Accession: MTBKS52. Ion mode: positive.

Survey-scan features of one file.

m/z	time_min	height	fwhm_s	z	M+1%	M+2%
111.984	7.39	1.8e1	9	-	-	-
473.136	7.41	2.6e1	4	-	-	-
231.051	7.41	1.8e1	4	-	-	-
127.041	7.42	2.0e1	4	-	-	-
159.973	7.42	1.6e1	6	-	-	-
159.967	7.42	1.2e1	5	-	-	-
201.012	7.43	2.6e1	10	-	-	-
158.003	7.44	2.2e1	9	-	-	-
185.992	7.45	1.3e1	5	-	-	-
115.966	7.46	2.0e1	15	-	-	-
130.970	7.47	4.8e1	25	-	-	-
111.984	7.47	2.1e1	5	-	-	-
186.956	7.48	3.0e1	3	-	-	-
182.986	7.48	2.7e1	5	-	-	-
142.965	7.48	1.4e1	7	-	-	-
102.093	7.48	2.5e1	7	-	-	-
100.512	7.50	1.8e1	3	-	-	-
279.097	7.51	2.1e1	3	-	-	-
510.198	7.52	6.8e1	4	-	-	-
283.070	7.52	6.2e1	3	-	-	-
211.138	7.52	3.5e1	5	-	-	-
166.136	7.52	1.8e1	4	-	-	-
238.067	7.53	4.7e1	4	-	-	-
285.071	7.53	4.3e1	3	-	-	-
184.987	7.53	1.4e1	6	-	-	-
241.894	7.53	1.1e1	6	-	-	-
182.982	7.55	2.2e1	4	-	-	-
376.312	7.58	4.7e1	5	-	-	-
721.405	7.58	4.6e1	4	-	-	-
107.089	7.58	2.0e1	6	-	-	-
662.488	7.58	1.7e1	4	-	-	-
1098.565	7.59	6.9e1	3	-	-	-
362.294	7.59	6.0e1	5	-	-	-
713.417	7.59	5.9e1	4	-	-	-
133.101	7.59	5.9e1	4	1	11	-
1044.663	7.59	5.7e1	4	-	-	-
426.182	7.59	4.1e1	5	-	-	-
723.401	7.59	3.0e1	3	-	-	-
150.141	7.59	2.7e1	5	-	-	-
710.415	7.59	2.6e1	3	-	-	-
161.138	7.59	1.9e1	3	-	-	-
607.460	7.59	6.3e1	3	-	-	-
135.119	7.59	5.9e1	3	-	-	-
267.070	7.59	5.3e1	3	-	-	-
389.169	7.59	4.6e1	5	1	27	-
1044.646	7.59	4.5e1	4	-	-	-
301.259	7.59	3.6e1	3	-	-	-
661.494	7.59	3.6e1	3	-	-	-
313.240	7.59	3.4e1	4	-	-	-
308.098	7.59	3.3e1	5	-	-	-
481.321	7.60	4.5e1	5	-	-	-
167.144	7.60	3.7e1	3	-	-	-
1099.547	7.60	2.9e1	4	-	-	-
257.236	7.60	2.4e1	4	-	-	-
131.091	7.60	1.5e1	4	-	-	-
163.113	7.60	1.4e1	3	-	-	-
612.302	7.61	6.0e1	5	-	-	-
147.119	7.61	3.5e1	3	-	-	-
112.015	7.61	2.1e1	3	-	-	-
102.097	7.62	1.7e1	5	-	-	-
326.096	7.63	1.1e1	2	-	-	-
323.087	7.64	4.1e1	3	-	-	-
201.009	7.64	1.6e1	8	-	-	-
185.989	7.64	2.0e1	4	-	-	-
158.006	7.64	1.4e1	7	-	-	-
112.961	7.64	1.3e1	4	-	-	-
145.936	7.64	1.1e1	2	-	-	-
182.988	7.65	1.8e1	7	-	-	-
268.085	7.68	3.8e1	4	-	-	-
536.149	7.68	1.6e1	4	-	-	-
749.301	7.69	5.2e1	4	-	-	-
137.134	7.69	4.9e1	4	-	-	-
135.121	7.69	4.4e1	3	-	-	-
598.331	7.69	3.4e1	4	-	-	-
277.102	7.69	2.3e1	3	-	-	-
215.165	7.69	1.7e1	4	-	-	-
119.087	7.70	5.0e1	4	-	-	-
133.104	7.70	4.9e1	3	-	-	-
273.084	7.70	4.7e1	5	-	-	-
750.307	7.70	4.6e1	2	-	-	-
310.097	7.70	3.2e1	5	-	-	-
267.115	7.70	2.6e1	4	-	-	-
720.356	7.70	1.4e1	4	-	-	-
139.978	7.70	1.1e1	5	-	-	-
237.149	7.70	4.1e1	4	-	-	-
525.266	7.71	1.3e1	3	-	-	-
102.089	7.73	2.2e1	6	-	-	-
201.013	7.74	2.5e1	7	-	-	-
186.962	7.75	3.2e1	5	-	-	-
111.982	7.75	1.8e1	7	-	-	-
114.970	7.75	1.7e1	4	-	-	-
169.979	7.77	1.5e1	7	-	-	-
155.003	7.78	3.8e1	9	-	-	-
143.960	7.79	1.5e1	6	-	-	-
185.985	7.80	1.7e1	5	-	-	-
115.967	7.82	1.8e1	13	-	-	-
158.003	7.82	1.5e1	6	-	-	-
518.151	7.86	1.6e1	4	-	-	-
154.998	7.88	3.5e1	4	-	-	-
111.979	7.91	1.7e1	5	-	-	-
